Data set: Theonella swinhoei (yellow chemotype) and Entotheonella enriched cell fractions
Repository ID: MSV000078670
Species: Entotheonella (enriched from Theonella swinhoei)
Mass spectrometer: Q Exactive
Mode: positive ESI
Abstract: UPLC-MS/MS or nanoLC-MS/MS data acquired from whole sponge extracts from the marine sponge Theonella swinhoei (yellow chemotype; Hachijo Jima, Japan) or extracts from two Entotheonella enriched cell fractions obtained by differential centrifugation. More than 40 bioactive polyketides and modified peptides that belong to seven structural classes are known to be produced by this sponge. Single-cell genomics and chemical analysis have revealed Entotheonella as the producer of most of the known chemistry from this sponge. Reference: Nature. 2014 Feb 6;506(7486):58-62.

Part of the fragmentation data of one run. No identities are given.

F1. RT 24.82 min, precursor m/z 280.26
[179.000, 999] [149.023, 645] [160.989, 467] [118.943, 201] [136.953, 143] [135.081, 110] [180.003, 74] [150.027, 72] [107.086, 45] [95.086, 41] [177.005, 41] [81.071, 33] [230.868, 33] [197.011, 33] [161.992, 32]

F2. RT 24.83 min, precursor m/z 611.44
[227.201, 999] [228.204, 159] [437.193, 102] [355.070, 73] [285.009, 67] [199.169, 64] [309.203, 46] [299.061, 45] [255.232, 44] [239.094, 37] [157.086, 35]

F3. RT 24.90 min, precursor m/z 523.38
[227.201, 999] [228.204, 167] [199.169, 132] [425.827, 90] [301.060, 57] [445.313, 56] [133.086, 45] [481.816, 45] [407.817, 41] [443.839, 39] [184.073, 39] [299.061, 35] [119.086, 31]

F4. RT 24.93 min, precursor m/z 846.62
[846.615, 999] [784.578, 575] [828.604, 463] [564.447, 332] [608.473, 286] [785.581, 278] [227.201, 269] [829.608, 237] [546.436, 225] [740.552, 199] [520.420, 195] [652.499, 184] [502.410, 173] [696.524, 146] [602.375, 144] [281.138, 137] [609.476, 118] [565.451, 109] [590.463, 107] [646.401, 105] [458.384, 102] [415.212, 92] [741.555, 85] [653.504, 83] [521.422, 82] [547.439, 80] [282.279, 80] [476.393, 75] [697.529, 69] [786.587, 63] [503.411, 58] [175.075, 56] [830.614, 56] [414.357, 48] [352.233, 45] [603.379, 45]

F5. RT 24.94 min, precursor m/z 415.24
[119.086, 999] [267.122, 316] [135.081, 149] [120.089, 97] [285.133, 70] [323.185, 67] [268.126, 51] [107.086, 49] [219.174, 34] [149.060, 34] [91.055, 34]

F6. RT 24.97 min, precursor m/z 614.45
[227.201, 999] [228.204, 317] [309.203, 233] [199.169, 157] [255.232, 93] [133.086, 91] [329.172, 85] [310.207, 41] [357.068, 32] [229.206, 32]

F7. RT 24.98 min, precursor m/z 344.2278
[98.985, 999] [174.992, 147] [89.060, 128] [133.086, 55] [88.022, 40] [176.989, 32]

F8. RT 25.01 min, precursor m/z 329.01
[98.985, 999] [116.053, 132] [164.020, 94] [174.992, 82] [176.989, 34]

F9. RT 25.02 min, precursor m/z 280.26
[179.000, 999] [149.023, 542] [160.990, 466] [118.943, 210] [136.953, 130] [180.003, 77] [150.027, 56] [177.005, 36] [95.086, 35] [161.992, 33] [197.011, 30]

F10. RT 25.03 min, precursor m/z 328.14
[98.985, 999] [116.053, 286] [328.140, 131] [164.020, 115] [149.096, 34] [174.992, 33]

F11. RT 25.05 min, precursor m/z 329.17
[98.985, 999] [116.053, 163] [164.020, 113] [174.992, 82] [176.989, 35]

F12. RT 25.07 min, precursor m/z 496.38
[184.073, 999] [227.200, 758] [104.107, 503] [228.204, 125] [199.169, 123] [185.077, 62] [478.328, 51] [103.076, 35] [125.000, 34] [313.273, 33]

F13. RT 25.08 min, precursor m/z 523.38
[227.200, 999] [228.204, 163] [199.169, 154] [425.827, 67] [301.059, 57] [299.061, 36] [481.815, 34] [184.073, 31] [407.816, 31] [445.312, 30] [133.086, 30]

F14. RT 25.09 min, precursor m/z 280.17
[179.000, 999] [149.023, 617] [160.989, 444] [280.172, 269] [118.943, 191] [136.953, 133] [180.003, 75] [150.027, 61] [95.086, 49] [81.070, 40] [177.005, 38] [109.101, 33] [197.011, 31] [161.992, 30]

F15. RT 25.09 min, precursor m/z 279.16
[179.000, 999] [149.023, 623] [160.989, 481] [118.943, 177] [136.953, 114] [109.032, 71] [180.003, 63] [150.027, 62] [81.001, 57] [95.086, 47] [177.005, 47] [81.070, 38] [109.102, 35] [197.011, 30]

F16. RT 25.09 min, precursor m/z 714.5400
[227.200, 999] [714.536, 372] [564.447, 211] [520.421, 197] [696.526, 146] [608.473, 126] [476.395, 105] [565.451, 83] [697.530, 68] [521.424, 63] [458.384, 61] [652.500, 59] [414.357, 55] [255.232, 54] [609.476, 48] [382.244, 41] [502.410, 39] [370.331, 37] [173.060, 34] [477.397, 34] [432.368, 31]

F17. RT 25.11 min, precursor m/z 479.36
[227.200, 999] [199.169, 198] [228.204, 166] [401.287, 83] [133.086, 53] [425.827, 46] [103.076, 38] [299.061, 35] [309.203, 34]

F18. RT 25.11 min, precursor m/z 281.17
[179.000, 999] [149.023, 503] [160.990, 449] [118.943, 214] [136.953, 152] [180.003, 79] [150.027, 65] [95.086, 40] [230.868, 34] [81.070, 33] [90.948, 32] [109.101, 32] [197.011, 31]

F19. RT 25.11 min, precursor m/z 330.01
[98.985, 999] [328.139, 188] [116.053, 130] [164.020, 81] [174.992, 68] [176.989, 48]

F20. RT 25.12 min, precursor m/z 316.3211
[316.321, 999] [106.087, 345] [88.076, 152] [57.071, 126] [71.086, 93] [95.086, 75] [85.102, 66] [298.310, 57] [81.070, 56] [69.071, 52] [109.102, 51] [83.086, 44] [97.102, 41] [70.066, 37] [173.133, 24] [121.101, 24] [135.117, 22] [123.117, 22] [133.102, 22] [89.060, 21] [111.117, 21] [67.055, 20] [55.055, 18] [253.880, 16] [102.092, 16] [116.053, 14] [225.043, 14] [91.055, 13] [121.065, 13] [256.264, 12] [88.022, 12] [87.045, 12] [57.034, 11] [125.096, 11] [127.112, 11] [59.050, 11]

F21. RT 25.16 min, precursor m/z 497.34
[184.073, 999] [227.200, 779] [104.107, 518] [199.169, 161] [228.204, 136] [185.077, 69] [478.329, 58] [125.000, 40] [313.273, 34] [103.076, 33]

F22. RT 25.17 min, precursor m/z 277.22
[149.023, 999] [109.032, 152] [81.001, 122] [275.277, 101] [177.005, 89] [129.055, 42] [158.994, 39] [249.188, 35] [95.086, 35] [81.070, 31] [221.117, 31]

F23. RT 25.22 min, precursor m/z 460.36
[236.149, 999] [460.363, 778] [442.352, 472] [359.028, 437] [125.000, 270] [133.086, 150] [169.026, 144] [443.356, 140] [237.152, 116] [144.102, 114] [167.056, 110] [225.043, 52] [149.045, 44] [342.997, 32]

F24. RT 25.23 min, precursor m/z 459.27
[236.149, 999] [442.352, 519] [125.000, 417] [133.086, 254] [169.026, 212] [443.356, 135] [144.102, 109] [237.152, 99] [135.080, 85] [457.313, 51] [98.985, 42] [213.053, 39] [113.060, 37] [295.172, 36] [177.112, 35] [277.161, 35] [167.055, 34] [121.065, 34] [225.043, 30]

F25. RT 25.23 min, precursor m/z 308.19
[149.023, 999] [177.055, 158] [150.027, 102] [71.086, 54]

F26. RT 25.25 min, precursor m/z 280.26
[179.000, 999] [149.023, 525] [160.989, 456] [118.943, 184] [136.953, 129] [180.003, 75] [150.027, 50] [177.005, 34] [95.086, 33] [197.011, 32] [161.992, 31]

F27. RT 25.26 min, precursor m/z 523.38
[227.201, 999] [199.169, 177] [228.204, 169] [425.827, 77] [301.059, 58] [299.061, 47] [481.817, 39] [445.313, 38] [443.838, 36] [407.817, 36] [184.073, 34] [133.086, 33]

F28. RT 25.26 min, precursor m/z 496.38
[184.073, 999] [104.107, 500] [227.200, 323] [185.077, 59] [478.329, 53] [199.169, 51] [228.204, 49] [313.273, 32] [125.000, 30]

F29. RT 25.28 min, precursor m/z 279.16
[179.000, 999] [149.023, 682] [160.989, 455] [118.943, 185] [136.953, 113] [109.032, 78] [150.027, 65] [180.003, 60] [81.001, 58] [95.086, 51] [177.005, 51] [81.071, 50] [109.102, 38]

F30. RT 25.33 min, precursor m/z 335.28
[149.023, 999] [191.016, 106] [150.027, 100] [254.888, 73] [89.060, 64] [319.078, 57] [236.878, 55] [98.985, 52] [145.065, 50] [71.086, 48] [155.060, 47]

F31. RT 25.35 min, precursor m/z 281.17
[179.000, 999] [149.023, 565] [160.990, 441] [118.943, 205] [136.953, 150] [180.003, 81] [150.027, 74] [95.086, 51] [81.071, 37] [109.102, 35] [197.011, 32] [83.086, 31] [69.071, 31] [161.992, 30]

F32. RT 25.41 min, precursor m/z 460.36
[236.149, 999] [460.363, 788] [359.028, 718] [442.352, 490] [125.000, 490] [133.086, 275] [169.026, 222] [443.355, 166] [167.056, 154] [237.153, 128] [144.102, 101] [149.045, 76] [225.043, 63] [98.985, 62] [117.091, 46] [135.080, 44] [342.996, 40] [341.017, 37] [213.053, 37] [429.088, 34] [177.112, 34] [113.060, 34] [227.199, 33] [200.128, 31]

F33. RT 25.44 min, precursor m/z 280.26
[179.000, 999] [149.023, 521] [160.989, 459] [118.943, 203] [136.953, 133] [180.002, 70] [150.027, 58] [95.086, 40] [197.011, 35] [177.005, 35] [81.070, 33] [109.102, 31] [161.992, 31]

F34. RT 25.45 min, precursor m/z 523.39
[227.200, 999] [199.169, 235] [228.204, 160] [425.827, 86] [445.314, 64] [301.060, 51] [407.816, 39] [133.086, 38] [184.073, 37] [481.815, 35] [443.837, 34] [299.062, 33]

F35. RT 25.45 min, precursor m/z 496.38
[184.073, 999] [227.200, 632] [104.107, 518] [199.169, 147] [228.204, 102] [185.077, 62] [478.329, 53] [313.273, 33] [125.000, 30]

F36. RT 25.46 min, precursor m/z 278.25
[179.000, 999] [149.023, 611] [160.989, 471] [118.943, 167] [136.953, 100] [109.032, 74] [81.001, 61] [177.005, 58] [150.027, 57] [95.086, 45] [81.070, 36]

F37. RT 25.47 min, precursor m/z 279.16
[179.000, 999] [149.023, 588] [160.989, 480] [118.943, 191] [136.953, 117] [180.003, 64] [150.027, 57] [109.032, 55] [95.086, 53] [81.001, 48] [177.005, 46] [81.070, 46] [109.102, 40] [197.011, 32]

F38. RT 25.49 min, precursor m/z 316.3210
[316.321, 999] [106.087, 350] [88.076, 148] [57.071, 134] [71.086, 114] [95.086, 69] [85.102, 69] [109.102, 55] [81.071, 53] [69.071, 49] [298.310, 48] [83.086, 46] [70.066, 41] [97.102, 29] [123.117, 28] [67.055, 24] [121.102, 21] [89.060, 21] [253.879, 20] [111.117, 19] [173.133, 18] [133.101, 17] [149.132, 15] [93.070, 15] [118.049, 15] [225.043, 15] [135.117, 15] [147.117, 15] [116.053, 14] [85.065, 14] [88.022, 13] [137.132, 13] [102.092, 13] [107.090, 12] [121.065, 11] [107.085, 11]

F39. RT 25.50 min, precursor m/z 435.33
[227.200, 999] [119.086, 333] [199.169, 220] [98.985, 210] [357.261, 199] [120.089, 188] [228.204, 158] [135.081, 143] [133.086, 92] [303.120, 84] [136.084, 77] [125.000, 58] [129.054, 48] [291.125, 44] [169.026, 40] [129.044, 39] [103.076, 35] [149.023, 33] [95.086, 33] [107.086, 31]

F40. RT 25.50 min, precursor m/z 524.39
[227.200, 999] [199.169, 180] [228.204, 102] [425.827, 50] [445.313, 44] [133.086, 33]
